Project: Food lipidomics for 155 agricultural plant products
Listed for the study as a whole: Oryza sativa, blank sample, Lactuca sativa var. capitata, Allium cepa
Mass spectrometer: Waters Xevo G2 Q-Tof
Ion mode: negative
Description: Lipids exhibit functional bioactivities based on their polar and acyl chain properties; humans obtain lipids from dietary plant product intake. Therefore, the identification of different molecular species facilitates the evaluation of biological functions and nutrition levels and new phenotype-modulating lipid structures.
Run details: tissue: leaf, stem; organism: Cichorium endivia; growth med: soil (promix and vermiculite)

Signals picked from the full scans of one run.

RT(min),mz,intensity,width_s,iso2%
12.76,870.625,3.1e2,3,-
12.76,148.052,2.1e2,1,-
12.77,692.439,2.2e2,4,-
12.78,673.474,5.0e2,3,-
12.78,322.717,3.2e2,5,-
12.78,698.474,2.7e2,3,-
12.78,815.410,2.5e2,2,-
12.78,740.448,1.8e2,2,-
12.78,158.976,3.6e2,3,-
12.78,187.939,2.1e2,1,-
12.78,318.716,2.0e2,3,-
12.79,144.879,2.8e2,3,-
12.79,106.040,1.5e2,1,-
12.79,197.807,2.7e2,2,-
12.79,769.443,2.6e2,2,-
12.80,699.490,3.7e2,2,-
12.81,221.844,1.8e2,3,-
12.81,138.021,2.5e2,2,-
12.81,219.844,2.4e2,3,-
12.82,189.863,1.5e2,2,-
12.83,180.916,2.6e2,1,-
12.83,231.932,2.3e2,3,-
12.83,698.485,2.3e2,2,-
12.83,182.840,1.9e2,4,-
12.83,154.060,2.7e2,2,-
12.83,109.040,7.1e2,2,-
12.83,691.431,3.8e2,5,-
12.84,769.433,2.0e2,3,-
12.84,146.960,1.8e2,2,-
12.84,158.976,2.4e2,6,-
12.85,100.936,3.5e2,3,-
12.85,148.053,1.8e2,3,-
12.85,670.452,3.8e2,3,-
12.85,791.407,3.3e2,4,-
12.85,137.012,2.0e2,2,-
12.86,182.834,2.9e2,4,-
12.86,694.447,6.4e2,4,-
12.86,144.881,4.1e2,1,-
12.86,134.038,2.3e2,3,-
12.86,162.841,1.7e2,2,-
12.86,123.056,2.0e2,2,-
12.87,324.715,1.8e2,2,-
12.88,146.965,3.3e2,3,-
12.88,100.933,2.8e2,5,-
12.88,219.845,1.6e2,2,-
12.88,698.482,2.2e2,3,-
12.88,187.859,1.6e2,2,-
12.89,160.842,3.3e2,5,-
12.90,801.433,1.5e2,2,-
12.90,320.715,4.5e2,1,-
12.90,670.462,3.1e2,2,-
12.91,210.954,1.8e2,3,-
12.92,672.478,5.1e2,4,-
12.92,322.713,3.3e2,3,-
12.94,106.042,2.3e2,4,-
12.94,146.971,1.8e2,1,-
12.94,823.408,1.8e2,2,-
12.94,698.476,1.8e2,3,-
12.96,130.967,2.5e2,3,-
12.96,137.012,1.7e2,5,-
12.97,304.912,3.3e2,3,-
12.97,158.971,2.2e2,2,-
12.97,130.964,2.4e2,2,-
12.98,134.865,1.8e2,1,-
12.99,672.479,4.8e2,4,-
12.99,320.712,2.8e2,1,-
12.99,169.873,2.2e2,3,-
12.99,146.963,1.8e2,3,-
13.00,696.461,4.0e2,2,-
13.00,187.863,3.4e2,3,-
13.00,182.920,2.7e2,2,-
13.01,180.926,2.9e2,4,-
13.01,142.882,2.2e2,4,-
13.02,132.869,2.2e2,1,-
13.02,697.496,2.1e2,2,-
13.02,691.440,2.4e2,3,-
13.02,219.843,2.2e2,2,-
13.02,221.843,2.1e2,2,-
13.03,693.449,5.6e2,3,-
13.03,669.437,2.7e2,2,-
13.03,146.964,3.0e2,6,-
13.04,182.832,4.6e2,1,-
13.04,320.716,4.1e2,4,-
13.04,180.921,3.2e2,2,-
13.04,160.843,2.4e2,3,-
13.04,304.916,3.6e2,6,-
13.04,132.867,2.4e2,2,-
13.04,137.010,2.2e2,3,-
13.05,162.840,4.3e2,2,-
13.05,136.051,1.5e2,4,-
13.05,210.953,3.2e2,4,-
13.06,671.471,7.1e2,7,-
13.06,188.972,2.6e2,2,-
13.06,219.847,2.6e2,3,-
13.09,206.973,1.6e2,3,-
13.09,324.715,2.1e2,2,-
13.10,130.042,2.3e2,4,-
13.10,170.874,1.6e2,3,-
13.11,136.861,2.1e2,2,-
13.11,695.460,5.1e2,2,-
